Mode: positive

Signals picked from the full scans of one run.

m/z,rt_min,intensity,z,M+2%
618.582,16.43,5.5e1,-,-
624.639,16.43,4.8e1,-,-
605.577,16.43,4.4e1,-,-
496.490,16.43,2.7e1,-,-
520.477,16.43,2.6e1,-,-
523.488,16.43,2.2e1,-,-
472.481,16.43,1.2e1,-,-
576.540,16.44,5.3e1,-,-
146.982,16.44,4.6e1,-,-
588.552,16.44,3.7e1,-,-
629.569,16.44,3.3e1,-,-
614.547,16.44,3.2e1,-,-
666.672,16.44,3.0e1,-,-
668.587,16.44,2.4e1,-,-
443.333,16.44,2.1e1,-,-
545.445,16.44,2.1e1,-,-
366.332,16.44,1.5e1,-,-
503.408,16.44,1.3e1,-,-
478.426,16.44,9.2e0,-,-
552.551,16.45,5.1e1,-,-
632.598,16.45,5.0e1,-,-
540.544,16.45,3.9e1,-,-
613.543,16.45,2.3e1,-,-
662.647,16.46,3.8e1,-,-
556.569,16.46,1.9e1,-,-
679.443,16.46,1.6e1,-,-
182.193,16.46,4.7e1,-,-
406.330,16.46,3.9e1,-,-
593.574,16.46,3.8e1,-,-
184.983,16.46,3.3e1,-,-
143.961,16.46,2.6e1,-,-
498.503,16.46,2.2e1,-,-
583.596,16.46,2.2e1,-,-
407.328,16.46,2.1e1,-,-
170.097,16.46,2.0e1,-,-
544.485,16.46,2.0e1,-,-
927.267,16.46,1.5e1,-,-
577.535,16.47,3.6e1,-,-
583.584,16.47,3.2e1,-,-
141.984,16.47,1.7e1,-,-
327.251,16.47,1.5e1,-,-
504.422,16.47,1.2e1,-,-
625.620,16.48,2.7e1,-,-
793.548,16.48,2.1e1,-,-
136.021,16.48,1.9e1,-,-
747.560,16.48,1.6e1,-,-
243.880,16.48,8.8e0,-,-
607.577,16.49,4.0e1,-,-
549.507,16.49,3.4e1,-,-
357.256,16.49,3.2e1,-,-
532.481,16.49,2.4e1,-,-
619.456,16.49,1.7e1,-,-
415.304,16.49,1.7e1,-,-
331.206,16.49,1.3e1,-,-
561.383,16.49,1.3e1,-,-
149.934,16.49,1.1e1,-,-
750.496,16.49,9.5e0,-,-
609.590,16.50,3.7e1,-,-
621.605,16.50,3.1e1,-,-
601.534,16.50,3.0e1,-,-
623.622,16.50,2.9e1,-,-
555.557,16.50,2.3e1,-,-
112.088,16.50,2.1e1,-,-
681.654,16.50,1.8e1,-,-
657.596,16.50,1.8e1,-,-
695.689,16.50,1.7e1,-,-
638.651,16.51,3.7e1,-,-
631.577,16.51,2.7e1,-,-
313.234,16.51,2.5e1,-,-
139.992,16.51,2.4e1,-,-
495.464,16.51,1.2e1,-,-
499.383,16.51,1.2e1,-,-
582.597,16.52,4.9e1,-,-
652.643,16.52,4.3e1,-,-
522.498,16.52,4.1e1,-,-
574.523,16.52,3.8e1,-,-
765.514,16.52,1.3e1,-,-
149.029,16.52,8.1e0,-,-
650.644,16.52,4.8e1,-,-
603.558,16.52,4.1e1,-,-
429.320,16.52,3.2e1,-,-
184.990,16.52,2.3e1,-,-
341.268,16.52,2.0e1,-,-
813.519,16.52,1.6e1,-,-
100.506,16.52,1.6e1,-,-
579.557,16.53,4.6e1,-,-
662.645,16.53,3.9e1,-,-
672.634,16.53,3.2e1,-,-
547.495,16.53,2.2e1,-,-
103.955,16.53,2.1e1,-,-
470.470,16.53,1.4e1,-,-
527.521,16.53,1.2e1,-,-
568.569,16.54,5.3e1,-,-
562.517,16.54,4.7e1,-,-
674.647,16.54,3.4e1,-,-
589.540,16.54,3.1e1,-,-
571.483,16.54,2.6e1,-,-
445.325,16.54,2.4e1,-,-
763.515,16.54,2.2e1,-,-
507.469,16.54,2.1e1,-,-
